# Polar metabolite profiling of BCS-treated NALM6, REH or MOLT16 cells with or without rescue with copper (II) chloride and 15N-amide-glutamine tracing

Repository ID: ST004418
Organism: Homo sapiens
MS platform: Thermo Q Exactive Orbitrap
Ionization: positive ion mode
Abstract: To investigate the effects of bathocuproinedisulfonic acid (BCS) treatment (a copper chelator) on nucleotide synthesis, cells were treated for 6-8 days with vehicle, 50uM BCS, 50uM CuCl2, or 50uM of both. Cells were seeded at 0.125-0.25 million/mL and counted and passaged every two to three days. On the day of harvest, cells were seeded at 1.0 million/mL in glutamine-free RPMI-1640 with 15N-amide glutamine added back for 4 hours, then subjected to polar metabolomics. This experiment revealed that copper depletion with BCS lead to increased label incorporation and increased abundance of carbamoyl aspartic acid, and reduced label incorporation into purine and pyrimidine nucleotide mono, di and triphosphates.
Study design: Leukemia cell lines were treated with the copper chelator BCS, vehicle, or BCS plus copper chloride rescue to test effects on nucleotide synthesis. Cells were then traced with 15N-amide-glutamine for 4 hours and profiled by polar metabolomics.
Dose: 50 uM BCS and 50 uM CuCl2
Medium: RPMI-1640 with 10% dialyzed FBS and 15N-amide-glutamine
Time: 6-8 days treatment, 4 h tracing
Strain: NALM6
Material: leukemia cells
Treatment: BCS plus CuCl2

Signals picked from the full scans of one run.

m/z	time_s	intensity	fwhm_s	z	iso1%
418.960	570	4.1e5	10	-	-
214.032	570	4.0e5	12	-	-
160.061	570	3.9e5	6	-	-
324.091	570	3.8e5	6	-	-
339.102	570	3.8e5	7	-	-
290.097	570	3.7e5	7	-	-
391.097	570	3.7e5	6	-	-
281.060	570	3.6e5	7	-	-
208.045	570	3.4e5	7	-	-
128.034	570	3.2e5	19	-	-
285.068	570	3.1e5	7	-	-
248.076	570	2.7e5	18	-	-
167.082	570	2.7e5	21	-	-
155.045	570	2.6e5	9	-	-
154.050	570	2.5e5	6	-	-
429.058	570	2.4e5	10	-	-
136.039	570	2.4e5	28	-	-
342.101	570	2.3e5	10	-	-
260.075	570	2.3e5	13	-	-
296.096	570	2.2e5	4	-	-
419.080	570	2.2e5	16	-	-
176.055	570	2.2e5	7	-	-
146.981	570	2.1e5	25	-	-
249.071	570	2.1e5	7	-	-
323.059	570	2.1e5	10	-	-
217.081	570	2.0e5	21	-	-
304.064	570	2.0e5	16	-	-
142.050	570	2.0e5	7	-	-
238.091	570	1.9e5	12	-	-
274.102	570	1.9e5	15	-	-
127.039	570	1.9e5	13	-	-
229.081	570	1.9e5	10	-	-
196.060	570	1.8e5	7	-	-
308.096	570	1.8e5	15	-	-
364.122	570	1.8e5	7	-	-
167.045	570	1.8e5	10	-	-
214.071	570	1.7e5	16	-	-
202.071	570	1.7e5	7	-	-
441.161	570	1.6e5	7	-	-
466.098	570	1.6e5	7	-	-
391.017	570	1.6e5	18	-	-
170.096	570	1.6e5	7	-	-
460.202	570	1.5e5	10	-	-
433.093	570	1.5e5	15	-	-
375.090	570	1.4e5	9	-	-
102.128	570	1.4e5	9	-	-
258.060	570	1.4e5	12	-	-
305.096	570	1.3e5	18	-	-
200.184	570	1.3e5	12	-	-
323.107	570	1.3e5	4	-	-
222.097	570	1.3e5	18	-	-
159.076	570	1.3e5	15	-	-
127.050	570	1.3e5	28	-	-
195.077	570	1.2e5	12	-	-
298.038	570	1.0e5	9	-	-
507.113	571	6.2e5	7	-	-
252.107	571	4.8e5	15	-	-
98.984	571	4.2e5	4	-	-
338.118	571	3.6e5	16	-	-
86.096	571	2.6e5	10	-	-
80.050	571	2.0e5	21	-	-
433.329	571	1.7e5	19	-	-
346.061	571	1.6e5	7	-	-
227.102	571	1.2e5	9	-	-
81.045	573	6.1e5	21	-	-
113.071	573	1.6e5	25	-	-
122.071	573	9.7e4	9	-	-
368.089	574	4.1e5	19	-	-
198.052	576	3.8e5	15	-	-
103.052	576	3.5e5	10	-	-
295.112	576	2.7e5	13	-	-
327.007	576	1.6e5	16	-	-
399.127	579	7.6e5	7	-	-
71.073	579	5.6e5	7	-	-
166.026	579	5.0e5	9	-	-
166.063	579	4.8e5	15	-	-
238.045	579	4.2e5	13	-	-
395.159	579	4.2e5	13	-	-
219.097	579	4.1e5	16	-	-
85.041	579	3.0e5	12	-	-
88.022	579	2.3e5	12	-	-
85.052	579	2.0e5	12	-	-
156.042	579	2.0e5	10	-	-
75.031	579	1.4e5	15	-	-
89.055	579	1.2e5	16	-	-
242.126	580	8.0e5	9	-	-
80.973	580	4.6e5	15	-	-
550.207	580	4.0e5	13	-	-
158.097	580	3.6e5	625	-	-
763.103	580	3.4e5	12	-	-
231.097	580	2.9e5	9	-	-
421.109	580	2.8e5	15	-	-
386.108	580	2.3e5	16	-	-
353.107	580	2.2e5	15	-	-
71.072	580	1.8e5	18	-	-
111.055	580	1.8e5	31	-	-
125.083	582	2.8e5	16	-	-
111.092	583	4.4e5	13	-	-
140.082	583	3.4e5	20	-	-
125.071	583	3.2e5	19	-	-
102.091	583	1.9e5	45	-	-
516.152	585	5.0e5	17	-	-
96.044	585	3.7e5	26	-	-
538.135	585	3.0e5	18	-	-
403.133	585	2.7e5	15	-	-
217.066	585	2.3e5	10	-	-
298.095	585	2.3e5	13	-	-
247.139	585	2.2e5	7	-	-
207.059	586	3.3e5	6	-	-
604.061	586	2.5e5	6	-	-
173.201	586	2.4e5	63	-	-
871.195	586	1.9e5	7	-	-
150.027	586	1.6e5	560	-	-
147.092	586	1.4e5	23	-	-
281.061	586	1.3e5	15	-	-
446.067	588	3.5e5	19	-	-
179.064	588	2.3e5	615	-	-
246.155	588	1.4e5	10	-	-
340.026	589	3.8e5	22	-	-
263.049	589	3.4e5	22	-	-
172.153	589	3.3e5	625	-	-
136.061	589	3.1e5	13	-	-
90.091	589	2.3e5	47	-	-
157.061	589	2.1e5	15	-	-
721.502	589	1.6e5	25	-	-
184.109	589	1.3e5	7	-	-
726.088	589	1.2e5	12	-	-
176.103	589	1.1e5	10	-	-
159.077	589	1.0e5	25	-	-
155.082	589	7.8e4	6	-	-
377.165	589	7.7e4	7	-	-
163.079	590	6.6e5	9	-	-
691.133	590	6.2e5	13	1	25
345.104	590	4.3e5	10	-	-
195.123	590	2.7e5	32	-	-
76.458	590	1.8e5	7	-	-
227.066	590	1.3e5	16	-	-
393.289	590	1.3e5	28	-	-
145.050	590	7.7e4	13	-	-
116.034	592	7.9e5	9	-	-
560.077	592	2.1e5	10	-	-
117.102	592	1.9e5	149	-	-
110.071	592	1.9e5	25	-	-
713.116	592	1.6e5	12	-	-
92.046	592	1.6e5	13	-	-
158.165	592	1.4e5	29	-	-
430.035	592	1.3e5	6	-	-
407.080	592	1.3e5	12	-	-
309.078	592	1.2e5	13	-	-
194.085	592	1.1e5	16	-	-
748.094	592	1.1e5	6	-	-
340.987	592	1.0e5	6	-	-
139.988	592	9.9e4	13	-	-
74.024	593	4.2e5	15	-	-
584.144	593	3.8e5	20	-	-
376.025	593	1.6e5	15	-	-
433.330	593	1.6e5	547	-	-
123.100	593	1.1e5	25	-	-
138.091	593	1.0e5	7	-	-
194.118	593	8.9e4	23	-	-
290.268	593	8.1e4	9	-	-
130.086	593	7.4e4	6	-	-
118.079	595	5.8e5	76	-	-
454.118	595	4.4e5	19	-	-
530.055	595	3.0e5	16	-	-
420.084	595	2.9e5	16	-	-
543.027	595	2.6e5	16	-	-
336.139	595	2.6e5	10	-	-
570.128	595	2.3e5	9	-	-
176.056	595	1.7e5	50	-	-
380.166	595	1.5e5	23	-	-
438.095	595	1.4e5	7	-	-
164.143	595	1.2e5	13	-	-
126.266	595	1.1e5	9	-	-
616.168	595	7.1e4	9	-	-
272.999	596	1.6e5	13	-	-
140.011	596	1.5e5	19	-	-
146.165	596	1.2e5	20	-	-
529.048	599	2.1e5	15	-	-
981.137	599	1.8e5	12	1	42
72.044	599	1.8e5	15	-	-
475.048	599	1.4e5	16	-	-
295.101	599	1.2e5	12	-	-
322.112	599	1.1e5	16	-	-
232.093	599	9.2e4	9	-	-
261.071	601	7.7e5	25	1	14
196.061	601	6.1e5	18	-	-
322.087	601	5.8e5	16	-	-
289.236	601	5.7e5	625	-	-
437.091	601	5.1e5	22	-	-
398.080	601	3.8e5	12	-	-
499.063	601	3.1e5	13	-	-
214.071	601	3.1e5	38	-	-
195.003	601	2.4e5	12	-	-
279.081	601	1.5e5	42	-	-
301.052	601	1.5e5	18	-	-
315.079	601	1.5e5	12	-	-
315.173	601	1.4e5	26	-	-
270.044	601	1.4e5	15	-	-
162.055	601	1.3e5	19	-	-
